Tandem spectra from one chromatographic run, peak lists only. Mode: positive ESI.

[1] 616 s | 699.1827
(99.0850,27)
(115.0796,45)
(117.0959,67)
(157.1255,40)
(175.1370,49)
(233.1784,30)
(389.2490,41)
(432.2730,41)
(447.2933,58)
(461.2957,45)
(505.3315,42)
(548.3566,26)
(563.3755,25)
(621.4194,34)
(679.4610,42)
(696.7963,100)
(697.1329,92)
(697.4672,72)

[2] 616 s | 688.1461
(87.0479,41)
(117.0958,88)
(175.1355,49)
(186.1288,40)
(380.2448,48)
(389.2498,54)
(409.2693,51)
(439.2828,64)
(447.2922,65)
(449.2752,42)
(468.3002,50)
(505.3401,64)
(563.3793,48)
(679.4604,48)
(684.7131,62)
(684.9639,100)
(685.2184,91)
(685.4653,67)

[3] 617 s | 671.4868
(99.0846,31)
(108.0900,32)
(115.0788,34)
(117.0946,88)
(175.1354,43)
(233.1779,37)
(313.2015,31)
(380.2463,30)
(389.2539,44)
(409.2699,53)
(438.2941,39)
(467.3094,35)
(496.3344,36)
(505.3338,52)
(525.3519,50)
(554.3754,41)
(669.4327,100)
(669.9356,63)

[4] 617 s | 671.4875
(87.0480,38)
(99.0851,51)
(117.0952,78)
(157.1266,53)
(175.1365,48)
(371.2416,36)
(389.2551,37)
(405.2449,34)
(409.2674,48)
(438.2909,57)
(447.3012,45)
(467.3137,54)
(505.3349,56)
(554.3736,37)
(563.3790,50)
(621.4242,53)
(669.4325,100)
(669.9344,79)

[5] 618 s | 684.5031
(99.0848,42)
(117.0946,59)
(157.1259,45)
(175.1361,60)
(233.1770,45)
(389.2517,51)
(391.2309,46)
(447.2971,65)
(468.3039,40)
(496.3298,39)
(505.3329,52)
(563.3752,59)
(565.3630,38)
(621.4234,44)
(679.4632,59)
(682.1234,58)
(682.4552,100)
(682.7888,69)

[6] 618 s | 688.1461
(117.0941,49)
(157.1250,45)
(175.1367,59)
(233.1784,40)
(313.1993,49)
(381.2398,39)
(389.2532,52)
(409.2694,45)
(439.2816,55)
(447.2929,100)
(449.2735,38)
(505.3347,54)
(563.3783,72)
(621.4208,54)
(679.4594,54)
(684.9667,71)
(685.2198,67)
(685.4653,54)

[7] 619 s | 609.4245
(117.0948,53)
(157.1077,39)
(175.1362,27)
(313.2028,33)
(331.2097,42)
(371.2412,52)
(380.2477,53)
(389.2518,100)
(409.2674,42)
(438.2927,42)
(447.2939,86)
(448.2981,26)
(467.3121,47)
(496.3343,35)
(496.8294,37)
(505.3389,65)
(563.3755,70)
(564.3800,42)

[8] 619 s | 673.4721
(117.0956,90)
(157.1250,68)
(175.1346,67)
(313.1992,50)
(351.2275,57)
(389.2518,65)
(409.2665,66)
(417.2662,47)
(438.2889,52)
(447.2955,96)
(463.2917,50)
(475.3103,49)
(505.3338,100)
(533.3527,54)
(554.3774,61)
(563.3767,62)
(621.4229,53)
(637.4125,51)

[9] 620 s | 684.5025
(117.0942,52)
(175.1356,44)
(380.2472,29)
(389.2543,32)
(409.2715,33)
(410.2584,33)
(438.2898,44)
(439.2802,39)
(447.2897,71)
(449.2749,28)
(467.3111,28)
(505.3369,38)
(563.3757,29)
(621.4187,36)
(679.4637,45)
(682.1187,72)
(682.4572,100)
(682.7889,63)

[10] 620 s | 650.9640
(117.0942,55)
(157.1238,32)
(175.1355,35)
(409.2728,56)
(438.2933,46)
(447.2895,39)
(467.8022,36)
(496.3320,41)
(497.3193,56)
(505.3377,59)
(525.8519,35)
(563.3784,49)
(613.4079,34)
(621.4203,38)
(623.3932,45)
(648.0936,35)
(648.4380,100)
(649.4261,96)

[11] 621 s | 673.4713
(117.0944,73)
(157.1240,48)
(175.1341,45)
(380.2456,60)
(389.2529,96)
(409.2684,61)
(417.2628,64)
(438.2881,81)
(447.2943,100)
(467.3127,52)
(475.3070,62)
(496.3279,47)
(504.3298,67)
(505.3399,79)
(525.3492,60)
(563.3766,78)
(579.3669,46)
(621.4217,80)

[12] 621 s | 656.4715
(117.0948,89)
(175.1358,91)
(186.1275,62)
(233.1800,66)
(313.1980,56)
(371.2387,55)
(389.2499,84)
(409.2673,58)
(419.2650,75)
(438.2959,69)
(447.2935,66)
(477.3022,53)
(505.3312,100)
(563.3726,64)
(621.4238,68)
(651.4271,59)
(652.9477,54)
(653.4435,62)

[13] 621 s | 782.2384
(117.0948,100)
(175.1352,63)
(186.1272,42)
(389.2532,52)
(409.2689,65)
(438.2897,77)
(447.2917,61)
(467.3105,70)
(496.3339,53)
(505.3336,51)
(525.3524,57)
(554.3724,45)
(563.3763,53)
(621.4147,46)
(679.4603,60)
(737.4999,70)
(780.1886,74)
(780.5237,81)

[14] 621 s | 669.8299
(87.0487,51)
(117.0945,89)
(157.1243,50)
(175.1345,53)
(380.2484,47)
(389.2485,92)
(409.2635,41)
(438.2942,37)
(447.2954,100)
(467.3107,53)
(482.3123,34)
(505.3326,47)
(533.3498,34)
(563.3762,62)
(621.4162,55)
(667.4404,55)
(667.7766,43)
(668.1158,53)

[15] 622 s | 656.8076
(99.0842,36)
(117.0949,65)
(175.1353,54)
(313.1996,46)
(361.2178,61)
(380.2476,47)
(389.2520,54)
(409.2711,36)
(419.2591,45)
(424.2742,42)
(447.2932,100)
(477.3035,44)
(496.3325,34)
(505.3335,57)
(535.3469,39)
(563.3737,69)
(621.4222,54)
(651.4264,58)

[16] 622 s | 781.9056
(117.0944,100)
(175.1347,61)
(186.1262,46)
(233.1776,61)
(409.2696,74)
(438.2900,66)
(447.2936,66)
(467.3109,73)
(496.3289,72)
(505.3362,67)
(525.3519,73)
(554.3734,68)
(563.3762,78)
(583.3931,50)
(621.4175,62)
(679.4600,60)
(737.5021,83)
(780.1854,46)

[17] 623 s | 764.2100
(99.0840,52)
(117.0948,100)
(157.1247,72)
(175.1362,65)
(233.1765,53)
(380.2475,48)
(389.2524,62)
(409.2686,49)
(438.2881,71)
(438.7924,51)
(447.2886,71)
(467.3096,85)
(496.3336,51)
(505.3359,50)
(525.3521,89)
(563.3700,55)
(737.4983,62)
(762.5163,52)

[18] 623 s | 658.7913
(117.0948,11)
(380.2477,10)
(389.2496,12)
(409.2676,6)
(424.2731,7)
(438.2892,10)
(438.7866,7)
(447.2928,14)
(453.2979,10)
(467.3096,9)
(477.3046,6)
(505.3333,8)
(525.3495,8)
(554.3755,8)
(563.3763,9)
(621.4102,8)
(651.4249,8)
(658.7832,100)

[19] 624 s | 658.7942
(117.0952,62)
(175.1353,48)
(186.1253,55)
(380.2486,53)
(389.2502,83)
(395.2529,47)
(402.2572,46)
(409.2690,75)
(424.2717,54)
(438.2873,74)
(447.2936,100)
(453.2968,61)
(467.3135,59)
(467.8138,49)
(496.3277,50)
(505.3384,66)
(593.3898,54)
(621.4162,59)

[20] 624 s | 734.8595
(117.0939,100)
(157.1249,26)
(175.1349,53)
(226.9544,31)
(233.1775,49)
(389.2505,28)
(479.2817,30)
(505.3360,28)
(621.4169,36)
(679.4661,28)
(731.1540,35)
(731.4855,42)
(731.8217,27)
(731.9924,35)
(732.2437,43)
(732.4906,65)
(732.7438,52)
(732.9929,55)

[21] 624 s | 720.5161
(99.0851,30)
(115.0786,49)
(117.0948,100)
(133.0879,31)
(175.1330,67)
(380.2445,31)
(389.2527,45)
(438.2870,37)
(447.2936,47)
(467.3101,33)
(475.3047,34)
(491.3163,35)
(496.3336,30)
(505.3353,44)
(554.3699,37)
(563.3763,46)
(621.4195,33)
(717.4860,38)

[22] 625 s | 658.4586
(99.0850,44)
(117.0945,89)
(175.1353,43)
(331.2093,40)
(380.2511,37)
(389.2508,46)
(395.2539,37)
(419.2644,43)
(431.2828,42)
(438.2880,45)
(447.2943,100)
(453.2929,51)
(482.3108,35)
(505.3309,52)
(563.3791,43)
(593.3853,35)
(621.4200,81)
(651.4287,43)

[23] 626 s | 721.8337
(87.0491,36)
(99.0842,41)
(115.0785,34)
(117.0944,100)
(175.1354,72)
(233.1754,38)
(380.2447,40)
(389.2505,54)
(409.2689,35)
(431.2780,35)
(438.2875,37)
(447.2938,56)
(461.2964,36)
(490.3109,37)
(519.3351,34)
(525.3513,33)
(563.3763,35)
(679.4540,37)

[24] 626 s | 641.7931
(117.0940,37)
(157.1274,30)
(175.1353,50)
(313.1976,31)
(375.2357,40)
(389.2498,37)
(402.2615,44)
(409.2684,33)
(431.2817,37)
(433.2766,53)
(438.2868,58)
(447.2936,100)
(460.3006,40)
(505.3336,54)
(518.3416,51)
(563.3729,52)
(621.4168,48)
(638.4163,42)

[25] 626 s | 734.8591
(87.0489,44)
(117.0936,84)
(175.1341,88)
(233.1748,63)
(389.2480,42)
(438.2854,51)
(447.2931,58)
(505.3312,50)
(563.3751,50)
(621.4164,51)
(653.4076,44)
(711.4473,73)
(731.4876,73)
(731.9905,58)
(732.2502,63)
(732.4940,100)
(732.7471,63)
(732.9938,83)

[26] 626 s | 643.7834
(117.0951,25)
(375.2331,16)
(389.2513,14)
(402.2630,18)
(433.2779,15)
(438.2912,16)
(447.2943,20)
(460.3025,20)
(467.3091,18)
(489.3167,14)
(505.3335,14)
(621.4192,21)
(640.4001,16)
(640.9352,92)
(641.1834,99)
(641.4345,100)
(641.6836,49)
(641.9344,29)

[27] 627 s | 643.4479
(117.0938,25)
(175.1365,22)
(389.2508,24)
(409.2663,15)
(431.2793,14)
(447.2906,30)
(460.3028,18)
(496.3329,19)
(505.3360,24)
(549.3583,18)
(563.3756,19)
(621.4257,13)
(640.4135,20)
(640.9337,72)
(641.1846,100)
(641.4342,75)
(641.6881,39)
(641.9357,19)

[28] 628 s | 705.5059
(99.0844,46)
(117.0943,100)
(157.1245,46)
(175.1357,82)
(233.1784,44)
(389.2472,48)
(409.2720,43)
(447.2942,76)
(467.3052,46)
(496.3264,33)
(497.3234,49)
(505.3376,67)
(526.3380,41)
(563.3728,46)
(621.4190,66)
(679.4595,42)
(681.4412,36)
(702.4700,38)

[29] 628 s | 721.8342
(117.0940,95)
(151.0892,54)
(175.1371,66)
(233.1771,52)
(380.2498,69)
(389.2518,72)
(409.2679,80)
(438.2887,48)
(447.2899,100)
(461.2941,56)
(467.3101,59)
(490.3116,43)
(505.3327,44)
(519.3334,48)
(554.3749,40)
(563.3757,64)
(621.4135,43)
(679.4607,74)

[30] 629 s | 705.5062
(99.0839,59)
(117.0936,100)
(175.1346,91)
(233.1775,39)
(389.2491,43)
(409.2665,48)
(410.2586,51)
(438.2885,51)
(447.2895,74)
(467.3025,46)
(468.3005,50)
(505.3340,65)
(563.3754,58)
(621.4132,46)
(623.3938,40)
(679.4528,61)
(702.1358,48)
(702.4664,40)

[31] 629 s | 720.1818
(99.0848,39)
(115.0778,41)
(117.0942,100)
(151.0863,47)
(157.1234,40)
(175.1359,76)
(389.2510,44)
(403.2478,42)
(438.2810,45)
(447.2913,76)
(461.2924,38)
(467.3081,44)
(505.3337,48)
(563.3706,49)
(621.4169,42)
(679.4606,61)
(716.4789,47)
(716.8038,50)

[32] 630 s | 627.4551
(99.0828,31)
(117.0945,56)
(175.1336,43)
(226.9520,32)
(313.1988,36)
(380.2459,49)
(389.2488,59)
(409.2671,47)
(438.2875,43)
(447.2929,84)
(467.3100,45)
(467.8088,42)
(496.3277,60)
(505.3354,74)
(525.3488,39)
(563.3761,100)
(621.4176,59)
(622.4139,30)

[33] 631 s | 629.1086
(117.0943,74)
(175.1350,51)
(186.1269,37)
(313.1983,32)
(331.2096,43)
(380.2453,41)
(389.2501,71)
(409.2672,66)
(409.7681,31)
(438.2862,64)
(447.2901,100)
(467.3084,42)
(496.3299,48)
(496.8342,35)
(505.3327,79)
(525.3533,33)
(563.3719,41)
(621.4166,90)

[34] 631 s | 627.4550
(117.0949,55)
(175.1347,48)
(233.1770,28)
(313.1979,31)
(331.2114,37)
(371.2387,28)
(380.2479,48)
(389.2491,75)
(409.2683,53)
(438.2882,41)
(447.2899,100)
(467.3060,37)
(496.3257,39)
(505.3342,60)
(506.3327,25)
(563.3727,66)
(621.4188,71)
(622.4189,28)

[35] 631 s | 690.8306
(117.0943,27)
(175.1344,23)
(389.2503,14)
(405.2432,17)
(438.2859,11)
(446.2853,12)
(447.2934,28)
(475.3119,17)
(505.3315,14)
(533.3424,14)
(563.3757,16)
(621.4127,13)
(637.4131,13)
(679.4547,17)
(688.4608,58)
(688.7155,100)
(688.9644,74)
(689.2120,42)

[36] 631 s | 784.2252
(117.0939,71)
(380.2480,55)
(389.2485,59)
(409.2657,65)
(438.2855,93)
(447.2920,77)
(467.3080,100)
(467.8089,57)
(496.3289,92)
(505.3332,58)
(525.3497,97)
(525.8506,48)
(554.3719,54)
(563.3731,55)
(583.3901,46)
(621.4133,49)
(679.4597,60)
(737.5010,68)

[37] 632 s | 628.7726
(117.0943,55)
(175.1360,45)
(186.1283,31)
(331.2083,29)
(371.2397,41)
(380.2487,43)
(389.2520,85)
(409.2711,48)
(409.7693,30)
(438.2889,56)
(438.7915,30)
(447.2917,100)
(467.3136,39)
(496.3315,35)
(496.8348,25)
(505.3352,77)
(563.3738,60)
(621.4164,81)

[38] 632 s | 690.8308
(117.0940,35)
(157.1254,13)
(175.1374,18)
(389.2508,16)
(405.2513,12)
(409.2670,15)
(438.2867,13)
(446.2843,16)
(447.2946,16)
(505.3328,20)
(563.3752,14)
(621.4175,16)
(637.4153,13)
(679.4598,17)
(688.4644,72)
(688.7146,100)
(688.9646,69)
(689.2172,51)

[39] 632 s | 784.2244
(117.0942,54)
(175.1357,54)
(380.2468,59)
(389.2540,54)
(409.2696,82)
(438.2895,91)
(447.2922,71)
(467.3098,100)
(467.8078,56)
(496.3304,94)
(496.8318,54)
(505.3350,55)
(525.3517,77)
(525.8528,50)
(554.3742,62)
(563.3773,60)
(679.4603,51)
(737.5000,59)

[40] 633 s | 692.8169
(117.0946,89)
(175.1340,72)
(186.1287,49)
(233.1739,66)
(389.2521,67)
(409.2691,55)
(417.2693,53)
(438.7908,55)
(446.7874,49)
(447.2917,88)
(475.3051,59)
(496.3327,62)
(505.3359,100)
(563.3750,64)
(621.4175,53)
(679.4625,58)
(689.2167,68)
(689.7194,59)

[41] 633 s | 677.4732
(117.0940,86)
(175.1358,76)
(389.2534,87)
(409.2680,78)
(424.2726,72)
(447.2940,100)
(453.2900,61)
(467.3100,73)
(482.3167,76)
(505.3360,78)
(511.3358,67)
(563.3754,62)
(593.3859,84)
(621.4149,93)
(673.9592,75)
(674.2100,64)
(675.1877,90)
(675.4472,85)

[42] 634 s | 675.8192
(99.0841,80)
(117.0939,82)
(157.1255,52)
(175.1358,73)
(389.2509,65)
(419.2597,50)
(424.2701,60)
(447.2919,62)
(453.2979,50)
(453.7978,46)
(467.3074,45)
(482.3155,52)
(505.3342,62)
(563.3752,51)
(621.4190,63)
(673.4561,100)
(673.7102,86)
(673.9620,74)

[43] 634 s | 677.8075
(99.0844,54)
(117.0939,97)
(175.1340,74)
(186.1253,75)
(389.2518,91)
(419.2625,79)
(424.2744,60)
(438.2929,57)
(447.2912,95)
(453.2942,68)
(477.3052,67)
(482.3183,76)
(505.3317,100)
(535.3441,64)
(563.3737,77)
(593.3833,59)
(621.4194,83)
(675.4487,68)

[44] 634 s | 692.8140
(117.0945,17)
(175.1359,16)
(389.2509,12)
(409.2714,10)
(438.2903,10)
(446.2845,10)
(447.2918,16)
(467.3109,9)
(475.3065,11)
(504.3265,10)
(505.3339,13)
(563.3693,14)
(621.4174,9)
(679.4597,15)
(689.2172,14)
(689.4620,13)
(689.7115,10)
(692.8043,100)

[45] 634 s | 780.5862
(117.0944,90)
(157.1259,54)
(175.1355,62)
(380.2469,60)
(389.2527,56)
(409.2690,72)
(438.2884,95)
(447.2924,70)
(467.3099,97)
(467.8123,61)
(496.3326,100)
(505.3328,56)
(525.3524,79)
(554.3733,59)
(563.3773,66)
(621.4192,61)
(679.4598,71)
(737.5003,91)

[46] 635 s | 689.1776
(117.0942,100)
(175.1352,80)
(233.1773,73)
(388.2416,55)
(389.2535,68)
(405.2468,51)
(409.2680,58)
(417.2645,50)
(438.2907,72)
(446.2878,57)
(447.2943,93)
(505.3325,55)
(563.3726,50)
(621.4178,60)
(679.4593,78)
(686.7893,57)
(687.1301,78)
(687.4554,73)

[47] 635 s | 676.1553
(115.0787,46)
(117.0948,100)
(157.1259,44)
(175.1358,59)
(389.2532,57)
(395.2554,49)
(409.2668,46)
(419.2668,44)
(424.2742,41)
(438.2918,44)
(447.2942,57)
(477.3001,45)
(505.3350,60)
(563.3795,42)
(621.4200,46)
(651.4313,51)
(673.4592,48)
(673.7088,67)

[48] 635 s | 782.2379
(117.0952,94)
(175.1355,70)
(186.1276,43)
(380.2483,49)
(389.2525,57)
(409.2697,63)
(438.2907,100)
(438.7911,43)
(447.2941,76)
(467.3111,83)
(496.3308,76)
(505.3356,63)
(525.3536,76)
(554.3710,55)
(563.3753,59)
(621.4185,67)
(679.4619,75)
(737.5067,69)

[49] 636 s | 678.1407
(117.0948,100)
(175.1358,52)
(313.2033,51)
(361.2191,50)
(389.2549,83)
(419.2629,58)
(424.2723,76)
(438.2924,75)
(447.2964,85)
(453.2932,65)
(467.3067,70)
(496.3301,50)
(505.3341,92)
(525.3527,51)
(563.3728,84)
(621.4174,72)
(651.4323,61)
(675.4495,54)

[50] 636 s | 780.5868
(117.0946,85)
(175.1359,72)
(380.2477,57)
(389.2530,61)
(409.2700,76)
(438.2907,98)
(447.2941,85)
(467.3097,79)
(467.8134,53)
(496.3329,100)
(496.8307,53)
(505.3347,55)
(525.3524,70)
(525.8540,53)
(554.3743,71)
(563.3779,53)
(679.4625,69)
(737.5040,71)

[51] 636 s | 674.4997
(117.0946,92)
(175.1346,81)
(389.2515,94)
(395.2552,57)
(409.2693,57)
(419.2649,57)
(424.2746,73)
(438.2887,88)
(447.2926,100)
(453.2997,58)
(467.3109,54)
(477.3011,61)
(505.3357,66)
(540.3577,66)
(563.3777,81)
(593.3883,58)
(621.4250,72)
(651.4318,72)

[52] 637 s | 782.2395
(117.0940,89)
(157.1258,47)
(175.1353,62)
(233.1775,49)
(380.2469,45)
(389.2535,59)
(409.2683,78)
(438.2883,79)
(447.2923,92)
(467.3097,100)
(496.3312,78)
(505.3347,68)
(525.3536,67)
(554.3723,60)
(563.3766,60)
(621.4180,65)
(679.4599,63)
(737.5036,71)

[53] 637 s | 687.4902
(87.0486,75)
(115.0783,51)
(117.0938,81)
(133.0892,54)
(175.1352,87)
(233.1774,52)
(380.2462,50)
(389.2527,100)
(405.2477,48)
(409.2651,75)
(447.2959,75)
(496.3354,50)
(504.3233,55)
(505.3296,53)
(518.3507,59)
(525.3535,67)
(621.4201,73)
(679.4592,82)

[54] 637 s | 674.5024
(115.0788,54)
(117.0944,100)
(175.1359,92)
(389.2523,83)
(409.2716,56)
(419.2636,61)
(424.2769,60)
(431.2826,56)
(438.2887,99)
(447.2940,79)
(482.3147,71)
(496.3306,66)
(505.3333,82)
(525.3506,51)
(540.3566,53)
(563.3796,83)
(621.4166,70)
(651.4343,66)

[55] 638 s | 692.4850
(117.0953,28)
(175.1354,25)
(380.2444,16)
(389.2534,15)
(447.2976,18)
(496.3257,15)
(505.3405,15)
(563.3699,19)
(621.4188,22)
(679.4573,19)
(688.7134,21)
(688.9672,100)
(689.2205,65)
(689.4620,71)
(689.7089,44)
(689.9595,37)
(690.2127,35)
(690.4595,20)

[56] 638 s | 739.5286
(99.0842,48)
(117.0941,80)
(157.1254,39)
(175.1347,44)
(389.2510,28)
(409.2712,36)
(447.2918,46)
(467.3113,30)
(505.3343,32)
(519.3348,40)
(563.3818,36)
(735.9998,51)
(736.1591,34)
(736.2476,81)
(736.4944,100)
(736.7499,49)
(737.0012,35)
(737.5033,57)

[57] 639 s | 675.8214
(117.0948,97)
(157.1254,56)
(175.1358,85)
(389.2523,62)
(395.2513,54)
(409.2681,54)
(424.2749,73)
(433.2755,51)
(438.2892,74)
(447.2911,83)
(453.2947,51)
(467.3099,61)
(482.3110,55)
(496.3284,57)
(505.3363,59)
(673.4617,72)
(673.7083,100)
(673.9552,58)

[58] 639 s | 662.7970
(117.0950,100)
(175.1355,60)
(375.2374,64)
(380.2483,43)
(389.2512,70)
(409.2666,76)
(431.2812,56)
(433.2744,60)
(447.2963,84)
(460.3024,69)
(467.3109,49)
(489.3214,72)
(491.3232,51)
(505.3328,83)
(549.3578,45)
(563.3750,52)
(607.4036,44)
(621.4170,65)

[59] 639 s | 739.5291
(87.0476,33)
(117.0947,64)
(175.1360,67)
(233.1762,36)
(389.2511,45)
(409.2690,30)
(438.2862,30)
(447.2953,55)
(563.3773,38)
(621.4174,40)
(667.4203,32)
(725.4659,28)
(735.9988,32)
(736.1661,41)
(736.2536,67)
(736.4914,100)
(736.7413,46)
(737.5043,45)

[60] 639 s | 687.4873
(99.0840,52)
(117.0949,80)
(175.1343,71)
(233.1777,62)
(359.2249,51)
(438.2918,61)
(447.2910,52)
(467.3106,73)
(475.3082,54)
(496.3326,64)
(505.3309,71)
(525.3508,52)
(554.3697,56)
(662.7797,100)
(663.1164,96)
(663.4520,88)
(679.4602,68)
(684.4522,53)

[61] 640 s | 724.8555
(99.0843,38)
(108.0892,34)
(117.0946,99)
(157.1263,48)
(175.1358,100)
(186.1267,35)
(233.1774,48)
(438.2915,48)
(439.2881,43)
(446.2918,32)
(447.2933,49)
(505.3400,36)
(621.4205,47)
(679.4628,41)
(721.2335,65)
(721.4861,86)
(721.7422,51)
(721.8232,43)

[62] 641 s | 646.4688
(108.0906,29)
(117.0949,69)
(175.1379,35)
(233.1793,40)
(313.2046,36)
(389.2498,66)
(409.2661,51)
(409.7737,31)
(438.2910,63)
(438.7987,33)
(447.2945,100)
(467.3126,49)
(496.3343,38)
(505.3356,65)
(506.3471,35)
(563.3784,62)
(621.4200,91)
(643.7739,53)

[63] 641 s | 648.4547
(117.0940,8)
(186.1284,4)
(380.2503,5)
(389.2533,8)
(409.2726,7)
(438.2897,6)
(438.7938,6)
(447.2970,12)
(467.3127,6)
(467.8084,4)
(496.3373,6)
(505.3367,12)
(525.3582,5)
(563.3741,7)
(583.3958,5)
(621.4188,8)
(646.4324,4)
(648.4454,100)

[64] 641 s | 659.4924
(117.0955,100)
(375.2398,68)
(380.2491,64)
(389.2523,61)
(402.2612,61)
(431.2857,53)
(433.2781,87)
(447.2957,73)
(460.3056,92)
(489.3231,70)
(491.3227,76)
(505.3380,96)
(549.3608,61)
(563.3809,74)
(607.4056,72)
(621.4227,90)
(656.4425,62)
(656.6858,64)

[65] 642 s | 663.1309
(117.0956,74)
(175.1357,54)
(373.2388,41)
(380.2498,69)
(389.2546,73)
(402.2596,43)
(409.2711,46)
(431.2795,46)
(433.2765,71)
(447.2972,100)
(467.3108,51)
(491.3195,68)
(505.3340,57)
(547.3634,43)
(549.3643,38)
(563.3815,47)
(607.4045,45)
(621.4218,58)

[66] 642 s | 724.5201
(99.0846,57)
(117.0961,56)
(157.1270,44)
(175.1365,56)
(233.1780,47)
(409.2704,41)
(438.2923,42)
(447.2965,65)
(497.3215,49)
(555.3627,39)
(563.3793,39)
(621.4173,56)
(623.4071,40)
(679.4564,45)
(721.1504,42)
(721.2432,56)
(721.4891,100)
(721.7479,80)

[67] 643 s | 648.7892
(117.0947,64)
(175.1371,35)
(313.2022,36)
(331.2096,34)
(380.2482,50)
(389.2527,72)
(409.2710,68)
(409.7732,47)
(438.2911,53)
(438.7920,33)
(447.2937,100)
(467.3094,62)
(467.8137,34)
(496.3356,43)
(505.3397,73)
(525.3518,37)
(563.3815,58)
(621.4233,63)

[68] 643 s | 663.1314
(117.0943,100)
(157.1063,50)
(175.1349,65)
(375.2364,52)
(389.2511,58)
(431.2835,73)
(433.2788,83)
(447.2931,90)
(460.3023,74)
(467.3109,61)
(489.3224,54)
(491.3173,49)
(505.3335,64)
(518.3458,55)
(549.3651,46)
(563.3749,71)
(607.4016,51)
(621.4190,68)

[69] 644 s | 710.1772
(99.0846,41)
(115.0785,43)
(117.0947,100)
(157.1226,52)
(175.1360,65)
(186.1290,48)
(380.2430,42)
(389.2530,72)
(405.2456,53)
(447.2942,85)
(467.3090,42)
(496.3338,50)
(505.3379,44)
(525.3520,46)
(563.3817,53)
(621.4174,58)
(679.4556,41)
(695.4553,38)

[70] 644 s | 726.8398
(117.0950,11)
(133.0891,8)
(157.1254,8)
(175.1343,14)
(380.2466,8)
(389.2536,8)
(439.2789,8)
(447.2924,11)
(468.2986,9)
(497.3209,10)
(505.3326,9)
(526.3431,9)
(563.3791,9)
(679.4624,11)
(724.5010,9)
(724.9911,12)
(725.2411,19)
(726.8291,100)

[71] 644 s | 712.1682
(117.0953,33)
(359.2238,23)
(389.2497,27)
(409.2691,27)
(417.2645,26)
(438.2908,30)
(446.2868,27)
(447.2946,27)
(467.3119,39)
(504.3311,34)
(505.3344,26)
(533.3526,24)
(554.3773,23)
(679.4573,23)
(695.4504,23)
(709.9817,53)
(710.2361,87)
(710.4843,100)

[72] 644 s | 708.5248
(99.0841,52)
(115.0786,52)
(117.0938,100)
(175.1364,66)
(233.1774,72)
(389.2511,64)
(409.2683,62)
(417.2644,48)
(438.2879,52)
(447.2898,87)
(475.3036,52)
(496.3306,47)
(505.3363,66)
(563.3778,49)
(621.4211,50)
(679.4581,67)
(688.7103,50)
(695.4553,47)

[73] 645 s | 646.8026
(117.0943,57)
(175.1371,43)
(233.1768,29)
(331.2125,30)
(380.2478,39)
(389.2530,70)
(409.2690,45)
(409.7712,28)
(438.2899,59)
(438.7902,27)
(447.2937,100)
(448.2958,32)
(467.3141,47)
(496.3325,31)
(505.3363,73)
(525.3546,36)
(563.3785,65)
(621.4196,59)

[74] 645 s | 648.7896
(117.0955,46)
(175.1368,45)
(186.1261,40)
(331.2095,35)
(351.2272,33)
(371.2433,37)
(380.2502,59)
(389.2528,91)
(409.2681,68)
(438.2902,87)
(447.2931,100)
(467.3088,79)
(496.3304,56)
(505.3351,65)
(525.3542,35)
(563.3768,89)
(621.4194,79)
(645.6775,54)

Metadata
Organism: Mus musculus
Acquired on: impact
Study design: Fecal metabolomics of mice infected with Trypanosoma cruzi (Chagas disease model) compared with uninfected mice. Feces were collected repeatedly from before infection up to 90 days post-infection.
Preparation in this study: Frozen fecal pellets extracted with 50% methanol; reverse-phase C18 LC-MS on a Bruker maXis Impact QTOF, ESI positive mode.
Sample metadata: time: day 0 post-infection; latitude and longitude as deposited: 32.84 N, 117.26 W; extract: 50% methanol; health: healthy; treatment: uninfected control; method: LC-MS C18 positive ESI, maXis Impact; infection phase: pre; material: feces
Tags: Chagas, fecal, Trypanosoma cruzi
